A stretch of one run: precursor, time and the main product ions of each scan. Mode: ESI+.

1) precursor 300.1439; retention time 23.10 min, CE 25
300.1434 100
89.0602 11
226.8703 7
133.0861 6
213.2474 4
95.0856 4
89.9743 3

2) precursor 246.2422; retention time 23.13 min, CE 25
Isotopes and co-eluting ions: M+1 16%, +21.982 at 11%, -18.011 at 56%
246.2424 100
146.8450 4

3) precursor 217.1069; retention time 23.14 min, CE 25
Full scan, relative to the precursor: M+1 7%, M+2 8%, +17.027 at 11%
217.1054 100
173.0806 62
155.0699 60
111.0440 27
129.0544 12
199.0953 7
89.0599 7
101.0600 6
80.9481 6
133.1006 5

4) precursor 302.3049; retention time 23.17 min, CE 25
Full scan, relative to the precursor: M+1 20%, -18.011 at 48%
302.3040 100
141.0886 3
91.0026 3
242.9245 2

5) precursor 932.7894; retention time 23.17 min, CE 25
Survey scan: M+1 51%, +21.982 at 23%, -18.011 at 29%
330.7443 100
92.2753 79
113.2770 76

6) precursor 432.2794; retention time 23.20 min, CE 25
133.0857 100
89.0600 94
119.0852 42
301.2371 39
415.2507 35

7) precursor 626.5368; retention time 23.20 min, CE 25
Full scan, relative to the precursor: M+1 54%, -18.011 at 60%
567.6063 100
566.1761 91
186.1611 80
99.8602 78

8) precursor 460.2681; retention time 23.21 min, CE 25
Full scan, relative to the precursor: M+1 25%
119.0854 100
135.0799 25
229.1779 13
313.2747 9
301.2144 8
144.9131 8
425.7775 7
168.0635 7
165.9016 7

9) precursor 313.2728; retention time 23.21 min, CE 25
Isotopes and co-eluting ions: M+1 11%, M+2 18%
313.2722 100
301.2357 24
95.0856 19
271.2264 18
81.0704 15
109.1015 14
83.0862 10
85.1016 10
123.1167 9
240.7456 9

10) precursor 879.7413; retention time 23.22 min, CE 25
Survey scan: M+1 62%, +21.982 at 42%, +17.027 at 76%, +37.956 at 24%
879.7388 100
580.5397 10
606.5547 9
301.2256 7
578.5195 7
623.5002 6
597.4831 6
579.5308 6
577.5177 4
599.5090 3

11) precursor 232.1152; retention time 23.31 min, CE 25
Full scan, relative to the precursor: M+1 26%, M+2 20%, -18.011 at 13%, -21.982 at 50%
232.1148 100
173.0796 4
181.1126 3

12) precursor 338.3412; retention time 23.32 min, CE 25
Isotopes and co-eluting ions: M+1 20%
338.3391 100
321.3149 28
135.1166 26
75.0070 25
83.0860 25
111.1173 25
109.0239 25
96.0886 22
88.1123 22
273.2841 21

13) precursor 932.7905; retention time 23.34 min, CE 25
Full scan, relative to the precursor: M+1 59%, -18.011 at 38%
301.2282 100
392.0928 51
467.3814 47

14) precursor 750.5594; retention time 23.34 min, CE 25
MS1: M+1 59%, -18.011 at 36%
88.1125 100
231.3265 17
580.6583 14
361.1037 14
78.4264 13
186.4986 12

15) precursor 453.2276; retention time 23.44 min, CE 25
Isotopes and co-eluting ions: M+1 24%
102.1279 100
301.2169 10
95.0857 9

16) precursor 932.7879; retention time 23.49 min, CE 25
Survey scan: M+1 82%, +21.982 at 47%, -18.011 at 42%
231.3182 100
544.8496 72
176.5731 67
176.4625 62
186.7621 60
84.2799 57

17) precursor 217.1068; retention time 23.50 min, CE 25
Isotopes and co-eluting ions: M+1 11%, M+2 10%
217.1056 100
173.0806 64
155.0699 54
111.0441 26
129.0545 8
101.0600 7
199.0965 7
89.0598 4
83.0493 4
83.0864 4

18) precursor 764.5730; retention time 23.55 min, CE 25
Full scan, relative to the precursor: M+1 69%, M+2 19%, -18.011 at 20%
102.1279 100
623.4993 8
301.2242 5

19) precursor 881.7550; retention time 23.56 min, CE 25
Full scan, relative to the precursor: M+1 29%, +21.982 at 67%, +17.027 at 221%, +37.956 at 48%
881.7521 100
599.4982 6
301.2224 6
105.6909 5
75.5469 5
150.2879 5
200.4905 4

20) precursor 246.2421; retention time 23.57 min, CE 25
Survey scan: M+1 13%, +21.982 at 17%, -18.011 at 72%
246.2423 100
110.9385 4

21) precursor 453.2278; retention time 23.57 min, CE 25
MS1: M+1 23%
102.1278 100
95.0853 12
435.3329 11
168.0533 11

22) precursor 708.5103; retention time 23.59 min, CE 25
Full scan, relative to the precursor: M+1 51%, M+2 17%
607.3895 100
551.3250 98
495.2640 81
663.4514 65

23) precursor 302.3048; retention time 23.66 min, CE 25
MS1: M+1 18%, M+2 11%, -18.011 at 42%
302.3040 100
226.8771 10

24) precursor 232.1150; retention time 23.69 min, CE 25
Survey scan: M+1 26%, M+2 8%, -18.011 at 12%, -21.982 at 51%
232.1151 100
227.1415 6
227.1174 5
144.9044 3

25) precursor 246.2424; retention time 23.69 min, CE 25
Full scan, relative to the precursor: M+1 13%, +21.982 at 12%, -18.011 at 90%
246.2425 100
225.7737 3

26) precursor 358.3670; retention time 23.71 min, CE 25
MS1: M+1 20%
358.3673 100
301.2229 6
288.8683 2

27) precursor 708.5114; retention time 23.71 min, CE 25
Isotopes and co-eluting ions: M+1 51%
551.3272 100
607.3893 89
495.2652 76
663.4545 59
301.2147 15
439.2021 12
355.1449 9
215.8587 8
379.8427 8

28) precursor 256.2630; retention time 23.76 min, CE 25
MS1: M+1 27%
256.2630 100
250.9380 9
232.9264 7
217.3171 3
98.2784 3
80.2300 3
81.7546 3

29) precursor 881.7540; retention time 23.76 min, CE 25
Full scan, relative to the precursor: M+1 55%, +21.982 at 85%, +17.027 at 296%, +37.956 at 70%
881.7528 100
230.9097 8
599.4947 7
168.0710 5

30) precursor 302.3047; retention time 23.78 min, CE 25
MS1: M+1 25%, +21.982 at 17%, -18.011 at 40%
302.3047 100
253.0656 3

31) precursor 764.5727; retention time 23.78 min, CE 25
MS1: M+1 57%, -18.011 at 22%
102.1280 100
226.8684 12
623.4990 11
301.2257 8
522.2336 5
144.9064 4
720.9229 4

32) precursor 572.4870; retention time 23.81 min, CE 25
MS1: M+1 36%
537.4537 100
104.1257 77
231.3241 70
113.7689 68
75.7226 64

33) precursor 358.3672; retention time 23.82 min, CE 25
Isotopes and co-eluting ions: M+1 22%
358.3671 100
301.2355 5
190.9086 2

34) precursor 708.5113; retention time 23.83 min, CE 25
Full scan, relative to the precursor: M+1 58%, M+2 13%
607.3898 100
551.3269 97
495.2643 85
663.4517 59
301.2085 20
615.4111 9
328.8832 8

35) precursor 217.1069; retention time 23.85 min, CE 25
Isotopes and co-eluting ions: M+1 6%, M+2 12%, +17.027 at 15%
217.1051 100
173.0805 76
155.0699 64
111.0441 33
129.0545 12
199.0958 10
101.0598 8
89.0597 7
80.9482 5
133.1007 4

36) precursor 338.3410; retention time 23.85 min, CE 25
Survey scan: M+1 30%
338.3401 100
301.2314 42
303.3036 39
88.1121 34
321.3128 32
100.0753 25
164.1434 23
109.1012 22
234.1474 22
126.9413 21

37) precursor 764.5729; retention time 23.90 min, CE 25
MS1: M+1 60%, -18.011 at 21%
102.1280 100
301.2369 9
623.5030 8
301.2022 6
171.9070 5

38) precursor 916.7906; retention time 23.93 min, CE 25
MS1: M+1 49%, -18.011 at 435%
301.2191 100
615.4982 59
838.3074 50
850.6099 49
529.2366 47
132.9088 45
307.6707 43
220.1384 42

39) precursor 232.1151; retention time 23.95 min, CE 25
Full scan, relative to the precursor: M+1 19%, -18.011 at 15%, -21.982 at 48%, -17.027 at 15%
232.1147 100
123.0732 3

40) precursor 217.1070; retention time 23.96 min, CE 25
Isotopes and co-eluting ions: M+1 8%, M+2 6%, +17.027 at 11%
217.1053 100
173.0804 58
155.0699 52
111.0440 29
199.0957 10
129.0542 9
101.0594 6
83.0497 6
89.0601 6
80.9483 4

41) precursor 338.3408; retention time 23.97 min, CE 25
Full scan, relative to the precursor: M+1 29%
338.3403 100
227.2323 54
303.3042 38
83.0860 36
301.2149 36
97.1016 31
240.7331 28
321.3155 27
88.1127 26
109.1012 25

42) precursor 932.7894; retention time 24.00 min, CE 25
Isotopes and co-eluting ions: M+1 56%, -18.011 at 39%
227.8273 100
125.0779 43
188.8788 42

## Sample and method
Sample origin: Mus musculus
Mass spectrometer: Thermo Q Exactive Plus Orbitrap
Material: liver
Time: 3 h NAC
Treatment: 24 h fasting then N-acetylcysteine
Genotype: wild type
Method: positive mode, reversed phase C18
Run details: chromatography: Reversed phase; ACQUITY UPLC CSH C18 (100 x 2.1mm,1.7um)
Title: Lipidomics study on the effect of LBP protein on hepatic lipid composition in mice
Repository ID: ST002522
